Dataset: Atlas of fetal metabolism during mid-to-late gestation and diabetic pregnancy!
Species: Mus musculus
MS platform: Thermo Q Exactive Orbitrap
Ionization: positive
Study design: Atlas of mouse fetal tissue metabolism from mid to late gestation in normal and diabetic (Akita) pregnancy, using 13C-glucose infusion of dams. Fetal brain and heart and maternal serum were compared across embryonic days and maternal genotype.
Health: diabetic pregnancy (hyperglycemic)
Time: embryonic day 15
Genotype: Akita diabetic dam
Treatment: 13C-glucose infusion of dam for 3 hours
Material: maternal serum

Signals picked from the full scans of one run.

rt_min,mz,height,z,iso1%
4.17,159.0623,1.8e5,-,-
4.17,446.2170,1.3e5,1,21
4.17,166.1109,1.2e5,1,18
4.17,166.0916,9.8e4,-,-
4.17,298.1134,9.1e4,-,-
4.17,166.0953,5.8e4,-,-
4.17,476.2584,5.0e4,-,-
4.17,137.0628,4.8e4,-,-
4.17,781.2524,4.6e4,1,54
4.17,445.2209,3.9e4,-,-
4.17,194.0475,3.8e4,-,-
4.17,117.1021,3.6e4,-,-
4.17,316.1355,3.5e4,-,-
4.17,143.1176,3.4e4,-,-
4.17,178.0856,2.2e4,-,-
4.17,166.0496,2.2e4,-,-
4.23,254.1395,1.4e5,-,-
4.23,166.0645,1.2e5,1,18
4.23,212.1300,6.7e4,-,-
4.23,212.0635,6.0e4,-,-
4.23,237.1132,4.4e4,-,-
4.23,280.1432,4.3e4,-,-
4.23,137.0992,4.2e4,-,-
4.23,384.2017,4.1e4,-,-
4.23,137.1226,3.9e4,-,-
4.23,338.0855,3.7e4,-,-
4.23,137.0749,3.1e4,-,-
4.23,71.0496,2.8e4,-,-
4.23,574.3627,2.5e4,-,-
4.23,183.0412,1.9e4,-,-
4.28,298.1655,2.0e5,-,-
4.28,281.1391,1.8e5,-,-
4.28,132.0948,1.1e5,-,-
4.28,88.0853,1.0e5,-,-
4.28,101.0599,1.0e5,-,-
4.28,299.1620,6.0e4,-,-
4.28,88.0788,5.8e4,-,-
4.28,297.1693,4.7e4,-,-
4.28,148.0962,4.5e4,-,-
4.28,88.0783,4.5e4,-,-
4.28,227.1381,3.7e4,-,-
4.28,253.1431,3.6e4,-,-
4.28,224.1483,3.3e4,-,-
4.28,186.2210,3.0e4,-,-
4.28,83.0495,2.8e4,-,-
4.28,329.0831,2.1e4,-,-
4.28,255.1336,2.0e4,-,-
4.28,259.0950,2.0e4,-,-
4.28,326.2061,2.0e4,-,-
4.28,147.0759,1.9e4,-,-
4.33,268.1743,3.2e5,-,-
4.33,412.2329,2.0e5,1,20
4.33,133.0987,1.1e5,-,-
4.33,175.0707,7.7e4,-,-
4.33,212.1048,7.3e4,-,-
4.33,212.1785,6.7e4,-,-
4.33,372.1470,6.2e4,-,-
4.33,368.2067,6.1e4,-,-
4.33,137.0858,3.1e4,-,-
4.33,293.1692,3.0e4,-,-
4.33,212.1120,3.0e4,-,-
4.33,222.0751,2.9e4,-,-
4.33,263.0354,2.7e4,-,-
4.33,269.0732,2.7e4,-,-
4.33,438.1948,2.7e4,-,-
4.33,301.1381,2.6e4,-,-
4.33,366.1911,2.6e4,-,-
4.33,129.1021,2.3e4,-,-
4.39,132.0846,3.3e5,-,-
4.39,197.1126,3.2e5,-,-
4.39,343.1882,3.1e5,1,16
4.39,132.1409,3.0e5,-,-
4.39,132.0962,2.1e5,-,-
4.39,262.1638,1.0e5,-,-
4.39,118.0498,1.0e5,-,-
4.39,88.0976,9.7e4,-,-
4.39,232.1282,6.0e4,-,-
4.39,132.1238,5.4e4,-,-
4.39,144.0553,5.1e4,-,-
4.39,88.0839,5.0e4,-,-
4.39,618.3893,4.7e4,-,-
4.39,411.2368,4.6e4,-,-
4.39,303.1208,4.5e4,-,-
4.39,210.0784,4.2e4,-,-
4.39,89.0730,3.7e4,-,-
4.39,492.2319,3.6e4,-,-
4.39,203.0808,3.4e4,-,-
4.39,350.1429,2.6e4,-,-
4.39,88.0796,2.3e4,-,-
4.39,111.0553,2.0e4,-,-
4.39,169.1330,1.7e4,-,-
4.39,164.0370,1.4e4,-,-
4.44,132.0607,2.8e5,1,8
4.44,76.0761,1.8e5,-,-
4.44,132.0926,9.5e4,-,-
4.44,132.1217,8.7e4,-,-
4.44,204.1629,8.5e4,-,-
4.44,132.1122,7.9e4,-,-
4.44,132.1097,5.3e4,-,-
4.44,184.0574,3.0e4,-,-
